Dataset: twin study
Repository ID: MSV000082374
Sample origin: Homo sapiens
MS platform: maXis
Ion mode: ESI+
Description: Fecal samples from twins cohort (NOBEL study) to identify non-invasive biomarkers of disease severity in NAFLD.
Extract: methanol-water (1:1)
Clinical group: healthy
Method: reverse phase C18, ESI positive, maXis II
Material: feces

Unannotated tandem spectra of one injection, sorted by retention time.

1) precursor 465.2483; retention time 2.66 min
# >60%
465.2490
# 5-25%
89.0598,133.0851,462.2387,462.7395
# <5%
80.0536,87.0471,101.0589,103.0733,131.0768,139.0860,157.1040,163.0286,166.0896,167.0638,172.0877,177.1124,187.1017,201.1191,221.1080,225.0966,226.1228,261.1349,267.1364,270.1183,277.0933,305.1568,349.1296,349.1901,393.2104,395.1532,395.2219,449.2392,450.2268,462.3059,463.2455

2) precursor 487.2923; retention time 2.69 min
# >60%
89.0606,133.0850,484.3018
# 25-60%
86.0980,177.1143,484.2478,484.7519,485.3112
# 5-25%
87.0431,90.0602,101.0592,114.0643,118.0866,120.0819,130.0601,138.0646,145.0826,156.0795,159.0932,165.0529,166.0883,170.0646,194.0954,195.1105,215.1411,252.1048,295.1363,319.2003,327.1534,362.6506,365.1938,395.1138,421.1809,429.1482,451.6898,485.2652

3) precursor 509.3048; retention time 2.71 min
# >60%
89.0605,133.0850
# 25-60%
80.0553,84.0808,87.0452,101.0591,177.1118,200.1486,224.0985,311.1472,506.2803,506.7635
# 5-25%
116.0807,161.1006,162.0593,166.0551,188.0677,189.0849,215.1052,217.0823,219.0587,221.1344,242.1024,263.1059,289.1558,305.1523,306.1656,347.1670,356.2044,378.6903,396.1936,403.2157,431.1846,445.6841,453.1773,506.1443

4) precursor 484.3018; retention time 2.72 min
# >60%
484.3044
# 5-25%
86.0918,89.0607,93.0706,95.0569,103.0503,115.0478,115.0954,120.0680,126.0904,156.0738,158.0846,159.0896,160.0950,166.0060,166.0829,175.0610,183.0932,188.1034,206.0852,230.1713,287.1980,289.0785,317.1162,339.0634,358.1496,359.1693,371.0602,376.1571,395.1560,406.1102,414.1497,420.2848,452.1978,466.3013,482.2831

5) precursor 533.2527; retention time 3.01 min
# >60%
533.2562
# 25-60%
409.1774
# 5-25%
336.1462,410.1812
# <5%
126.0902,130.0650,219.0923,221.1054,233.1048,234.1142,235.1269,248.1250,257.1038,279.1093,303.1092,320.1167,334.1489,335.1427,348.1560,349.1563,350.1586,351.1702,408.1773,411.1847,484.2860,500.2845,517.2188,517.6764,525.2806,528.2878,530.3559,531.1951,531.2648

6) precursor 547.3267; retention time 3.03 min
# >60%
299.1765
# 25-60%
225.1366
# 5-25%
120.0803,164.0721,196.0978,208.1103,210.1111,237.1363,300.1779,301.1527,422.2417,423.2461
# <5%
121.0893,136.0676,169.0541,181.0710,182.0978,190.0745,206.0947,209.1225,212.0802,226.1351,236.1348,239.1656,241.1686,271.1411,283.1094,297.1592,303.2121,345.2034,363.1642,384.2143,403.1874,411.1733,457.2336,472.7153

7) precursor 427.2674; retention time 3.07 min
# >60%
427.2664
# 5-25%
79.0543,86.0981,93.0689,110.0714,113.0607,126.0913,140.1052,146.0888,155.0850,162.0882,173.1232,194.0940,210.0205,240.1383,243.1461,251.0850,264.1077,264.8866,266.0471,270.0942,276.1834,288.1490,292.0934,312.1990,327.1223,333.9644,339.0977,343.0851,363.2100,373.2754,389.2016,390.2036,410.2704,412.3202,416.1820

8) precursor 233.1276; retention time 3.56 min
# >60%
233.1301
# 5-25%
90.9767,106.0664,120.0801,121.0905,131.0747,134.0509,138.0990,147.0796,147.1008,148.1049,150.0921,162.0802,173.1072,173.9912,174.0905,191.1167,218.1029
# <5%
132.0769

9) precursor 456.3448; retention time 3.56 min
# >60%
456.3464
# 5-25%
103.0292,122.0959,125.0951,129.0458,133.0671,147.1197,149.1400,158.1082,162.1335,163.1214,164.1185,165.0987,169.0869,173.0954,173.1274,177.1226,187.1267,187.1505,189.1609,190.1591,193.1197,205.0541,215.0908,219.0731,230.1983,249.1803,277.1841,303.0497,303.1460,347.1681,384.3195,399.3207,407.1138,437.3070,440.1153

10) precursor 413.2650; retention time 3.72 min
# >60%
413.2658
# 5-25%
81.0710,133.1001,187.1522,221.0706,357.2822
# <5%
107.0837,116.0656,117.0667,123.0816,129.1012,142.9396,145.0828,151.1293,153.1205,157.1015,186.0833,190.1293,191.0708,198.0772,211.1464,255.0682,259.1293,270.9894,281.1377,296.1325,299.1921,310.2393,333.2128,349.2426,354.2413,384.2067,401.4505,401.7670,403.2767,411.2436

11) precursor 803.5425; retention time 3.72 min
# >60%
413.2664
# 5-25%
81.0664,83.0481,84.0820,86.0919,110.0703,122.0988,129.1026,162.0963,180.1125,192.1415,199.0483,242.1474,276.1010,299.1582,341.0345,364.2199,371.0699,391.2899,401.2353,413.4019,414.2661,414.3049,415.2881,467.2641,487.2173,506.5657,527.7659,570.3625,573.6805,721.3925,742.2634,771.4117,801.9249
# <5%
85.0736,121.0331

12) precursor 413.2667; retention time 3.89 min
# >60%
413.2636
# 5-25%
182.0930,411.3095
# <5%
81.0685,84.0824,98.0597,123.0812,135.1142,148.1173,149.1414,173.1222,175.1528,200.9648,213.1631,289.1302,295.0858,298.1486,299.1086,327.1457,328.2286,350.2979,355.2277,372.0933,392.7335,401.7584

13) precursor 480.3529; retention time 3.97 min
# >60%
462.3428
# 25-60%
444.3282,480.3471
# 5-25%
83.0325,84.0487,100.0378,102.0625,108.0425,114.0900,129.0568,139.0749,146.0986,149.0994,168.0722,175.1059,175.1425,189.1255,202.1622,204.0868,206.1019,207.0701,207.1160,213.1067,259.1738,276.0979,287.1146,342.2989,369.9568,378.2982,427.1022,446.3680,463.3516,463.3824,465.3563,466.9259,477.3826

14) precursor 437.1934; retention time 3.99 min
# >60%
437.1951
# 5-25%
84.0340,84.0808,111.1160,113.0621,119.0859,127.1227,135.0537,156.0769,157.0568,163.0826,173.0632,201.1620,250.1025,258.1144,259.1119,279.0815,343.1049,353.2000,363.2434,378.2728,381.3146,406.2793,422.3539,427.8149,434.3494
# <5%
123.1321,132.0630,139.0069,162.0907,189.0570,256.2132,277.1305,329.1402,352.9175,415.2579

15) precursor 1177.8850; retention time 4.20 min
# >60%
357.2789
# 25-60%
785.5925
# 5-25%
339.2691,358.2836,375.2907,786.5955
# <5%
147.1180,189.1644,195.1386,215.1794,221.1539,243.2093,247.1707,261.1848,321.2535,359.2842,376.2948,767.5789,783.5803,784.5720,787.5981

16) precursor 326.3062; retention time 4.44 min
# >60%
308.2932,326.3029
# 5-25%
81.0699,95.0843,149.1366,290.2840,309.2993,310.3002
# <5%
97.0994,107.0862,109.0990,123.1143,134.1070,141.0874,147.1130,167.1422,168.0302,170.1031,176.0206,203.0490,225.0606,235.1228,243.1384,247.1333,253.1363,264.2612,266.2440,271.0717,279.2883,282.2929,282.3284,286.2762,293.1498,303.6782,309.2384,309.2625

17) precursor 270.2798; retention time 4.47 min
# >60%
270.2763
# 25-60%
252.2676
# 5-25%
81.0707,83.0863,84.0790,94.0696,122.0839,133.0172,134.0135,135.0558,145.0994,158.1918,160.9709,228.1268,243.0735,254.2918,263.0717,265.0365
# <5%
182.9035

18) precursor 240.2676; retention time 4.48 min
# >60%
240.2701
# 5-25%
105.0260,109.9881,116.9795,134.9995,139.1073,153.1618,158.0139,176.0336,195.0140,195.0347,217.0800
# <5%
121.0994,181.0449

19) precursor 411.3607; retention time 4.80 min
# >60%
84.0800,411.3561
# 25-60%
108.0432,348.3281
# 5-25%
88.0479,95.0865,99.0712,101.1089,102.0681,130.0848,131.0876,147.1174,163.1471,180.1047,188.1577,221.1146,222.1066,259.0500,272.2118,279.1577,283.2412,303.1404,323.2873,348.2873,379.1843,402.2945,409.3063,409.3563
# <5%
126.0515,143.1060,148.1165,161.0885,255.0342,261.2351,346.2772,409.3899

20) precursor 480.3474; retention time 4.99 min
# >60%
480.3472
# 25-60%
86.0966,104.1088
# 5-25%
81.0716,91.0526,97.9926,119.0507,123.0403,124.9949,125.0103,129.0952,131.1049,148.0786,151.0791,161.1238,171.1220,181.0247,184.0750,201.0719,211.1137,227.1398,234.1294,235.0496,240.0988,265.0948,271.2609,319.1957,352.2230,369.2794,375.2105,408.3150,425.3500,445.3607,477.2883,478.3114
# <5%
297.0850

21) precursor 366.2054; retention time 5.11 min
# >60%
366.2065
# 5-25%
84.0654,95.0841,101.0388,109.0279,115.0646,123.0751,149.0146,180.9909,195.1043,203.1853,207.0612,242.2491,247.0405,264.2784,266.2838,284.3065,329.2498,341.7986,346.7014,357.2201
# <5%
219.0052,271.1781,297.1168,339.3357,364.1887,364.2873

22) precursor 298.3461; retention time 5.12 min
# >60%
298.3494
# 5-25%
79.0551,84.0890,109.1026,111.0462,111.1138,133.1029,155.0095,158.1948,165.1619,179.0087,184.2083,208.9700,247.1598,263.2357,279.2288,282.3138,283.2513
# <5%
95.0849,112.0829,121.1032,137.0967,163.1559,186.2040,261.2232,279.2498,281.3015

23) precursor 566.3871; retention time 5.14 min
# >60%
165.0926
# 25-60%
427.3620
# 5-25%
81.0742,84.0813,151.0770,162.1174,163.1173,166.0984,186.0957,187.0757,187.1092,192.0928,194.0721,206.1286,219.1342,221.0971,230.1478,233.1489,239.1124,261.1798,268.8951,271.1600,300.1240,316.9471,341.2598,376.3068,384.1911,398.2889,428.3647,435.2539,477.3753,501.7323,513.3811,545.3743,549.3598,564.4885

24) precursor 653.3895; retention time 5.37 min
# >60%
653.3888
# 5-25%
567.2761,595.3802,596.3814
# <5%
111.0393,119.0903,129.0536,141.0156,145.0965,155.0713,158.1030,172.1246,175.0948,202.0447,213.0747,214.0727,216.0915,217.0422,229.0647,236.0361,246.0774,257.1056,259.1147,271.1530,301.1213,345.1576,361.1458,389.1908,509.2762,535.2582,568.2104,568.2778,569.2822,596.2865,597.3840,651.4501

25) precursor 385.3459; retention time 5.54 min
# >60%
385.3494
# 25-60%
119.0843,147.1178
# 5-25%
81.0711,83.0866,93.0730,95.0858,123.0449,125.0936,133.0981,135.1158,137.1275,145.0989,148.0825,149.1374,150.1375,161.1318,163.1470,164.1554,175.1515,176.1430,181.1666,185.1369,189.1660,205.1958,215.1759,218.0650,229.1742,243.2096,250.2134,258.2154,275.2465,303.2634,320.3389,351.1791,367.3426

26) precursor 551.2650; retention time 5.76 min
# >60%
551.2629
# 5-25%
81.0693,95.0868,109.1006,146.1024,149.0447,151.0775,151.9799,223.1222,250.1338,308.1414,310.1324,336.6865,362.1277,365.1086,366.1447,376.1745,377.1745,381.3059,391.1953,392.1949,402.2815,408.2257,418.2169,421.2005,423.2488,435.2120,437.2490,451.2430,451.2688,489.2476,507.2848,515.2776,523.2861,536.2442,548.2049

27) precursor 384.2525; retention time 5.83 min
# >60%
384.2506
# 25-60%
135.0436
# 5-25%
79.0535,86.0976,115.0523,131.0489,145.0680,161.0605,183.0794,229.0328,283.1710,311.1711
# <5%
80.0665,81.0691,87.1014,95.0863,103.0583,123.0451,123.1117,126.0660,133.0629,134.9294,136.0482,137.0519,149.0600,161.1298,172.1004,173.0653,175.0773,177.0627,187.0767,275.1769,335.1671,337.1601,338.2845,353.1755

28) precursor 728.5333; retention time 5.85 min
# >60%
374.2578,377.2664
# 25-60%
374.7619
# 5-25%
112.0286,131.0016,149.0120,167.0231,197.1226,263.2336,337.2039,375.2619,378.2652
# <5%
81.0702,121.1076,147.1174,201.1114,206.1268,243.1410,273.1053,305.6651,319.2064,338.2085,355.2141,375.7518,377.7579,382.7437,551.3878,551.4124

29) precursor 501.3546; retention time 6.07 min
# >60%
501.3513
# 5-25%
83.0874,149.0501,253.0809,277.1992,308.1949,313.6783,315.1510,360.7081,445.3625,491.2352,499.3542
# <5%
91.0569,118.0838,140.0660,155.0662,158.1088,159.1276,183.1327,185.0475,191.0980,205.0830,225.1017,231.1405,233.2000,237.1684,239.0627,294.3190,321.2846,343.1649,356.3035,390.0942,436.3448,440.1803,481.3778,498.1297

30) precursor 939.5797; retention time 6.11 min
# >60%
939.5775
# 5-25%
485.3555,619.3422
# <5%
83.0505,133.1073,135.1122,162.0553,216.1435,227.1207,255.9732,301.2090,321.1683,343.2267,359.1794,364.3008,367.2477,389.1644,391.2052,413.0993,435.1178,437.2750,458.1800,461.2241,473.3474,491.3315,502.3920,531.2744,576.3185,595.3946,620.5016,633.0764,649.3224,649.9445,718.4332,719.4383,937.5414

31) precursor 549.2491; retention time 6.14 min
# >60%
549.2499
# 5-25%
405.2097,433.2030,521.2543
# <5%
346.1271,361.1499,375.1618,376.1645,377.1739,389.1738,390.1814,391.1889,392.1907,403.1586,403.1974,404.1957,406.2086,417.1673,418.1823,419.1884,419.2224,420.2291,421.2367,422.2356,432.1929,434.2042,447.2187,448.2228,449.2370,461.1936,462.2042,492.2089,493.2612,494.2602,522.2574,531.2360

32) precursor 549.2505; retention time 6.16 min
# >60%
549.2491
# 5-25%
375.1606,389.1753,390.1822,391.1915,405.2047,406.2156,419.1906,419.2202,420.2285,421.2399,433.2028,434.2085,447.2173,461.1965,493.2590,521.2551,522.2580
# <5%
361.1375,362.1543,373.1583,374.1503,376.1683,377.1764,387.1580,388.1681,392.1938,403.1898,404.1962,417.1731,418.1763,422.2439,434.2443,448.2240,462.2065,494.2630

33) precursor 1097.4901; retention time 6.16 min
# >60%
549.2499
# 25-60%
550.2585
# 5-25%
433.2025,434.1996,493.2560,521.2538,522.2554
# <5%
391.1953,405.2151,406.2103,419.1822,419.2266,420.2326,421.2399,447.2277,461.1944,531.2344,551.2599

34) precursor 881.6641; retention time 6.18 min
# >60%
395.3389,441.3338
# 25-60%
189.1651,191.1442,191.1852,203.1776,383.2886,396.3324,397.3375,423.3246,442.3587
# 5-25%
121.0994,123.0819,129.0688,147.1141,149.1372,152.0527,161.1272,175.1472,177.1630,187.1502,201.1810,209.0739,221.1655,238.1837,247.0921,252.0535,314.2599,324.1128,339.1595,340.2751,377.3181,441.2146,465.3149,571.3553,800.3676

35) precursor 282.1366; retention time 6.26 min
# >60%
252.1263
# 25-60%
241.1239,264.1247,282.1373
# 5-25%
222.1142,229.1237,231.1222,242.1295,243.1218,250.1279,259.1348
# <5%
186.0760,193.0745,201.0926,207.0941,208.0969,221.1098,223.1217,253.1327,265.1314

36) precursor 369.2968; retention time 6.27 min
# >60%
369.2977
# <5%
83.0885,86.0960,93.0706,95.0867,103.0499,109.0989,119.0865,123.1198,132.1034,133.1020,135.1189,143.0237,147.1145,149.1340,161.1324,162.1396,163.1580,173.1328,175.1452,205.2011,207.2043,216.1837,219.2152,223.1309,229.1973,243.2096,247.1279,273.2553,329.1646,329.2553,350.1945,351.2783,366.3513,367.1828,367.3651

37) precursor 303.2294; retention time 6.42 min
# >60%
303.2315
# 5-25%
81.0663,82.0290,85.1117,93.0713,95.0507,95.0852,105.0738,107.0946,109.0901,111.1201,112.0756,123.1290,124.1191,125.0983,130.0516,131.0869,135.1147,147.1165,149.1314,156.0807,165.1354,167.1066,168.0893,169.1600,228.0865,266.2839,287.1132,293.0544,301.1876
# <5%
181.1205,247.2442

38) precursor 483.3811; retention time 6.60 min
# >60%
483.3804
# 25-60%
481.3663
# 5-25%
93.0706,115.0736,123.1116,149.1012,156.0129,170.9653,175.0255,206.1224,213.1053,251.1615,263.1506,267.2349,277.1781,279.1190,283.1253,293.9989,297.2523,327.1418,329.6657,353.1192,365.2733,380.3221,413.3932,419.3681,440.1458,443.0365,455.0305,480.3676,481.2843,481.4147
# <5%
137.0574,189.1666,417.2804,418.4043

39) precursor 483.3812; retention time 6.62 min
# >60%
483.3863
# 5-25%
137.1443,145.1046,159.1048,171.1529,173.0511,175.0474,219.1705,235.2099,237.1126,243.2156,247.2537,279.1173,417.3900,467.3319,481.3632
# <5%
203.0730,211.1319,217.0077,220.1300,235.1140,239.0917,243.1431,279.1698,291.1557,293.1402,369.1868,397.1898,419.2163,451.3723,462.1768,462.4252,464.3863,465.3705,467.1902,480.3686

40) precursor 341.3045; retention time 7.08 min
# >60%
341.3081
# 5-25%
81.0682,83.0432,85.1022,91.0518,95.0844,111.0799,123.1169,141.1648,147.1085,154.1276,179.1001,209.0790,250.2629,265.1074,267.1196,267.2683,271.2579,279.2339,284.2025,297.2192,304.2845,322.2189
# <5%
160.0427,171.1365,267.0159,268.2728,321.2456,339.3052
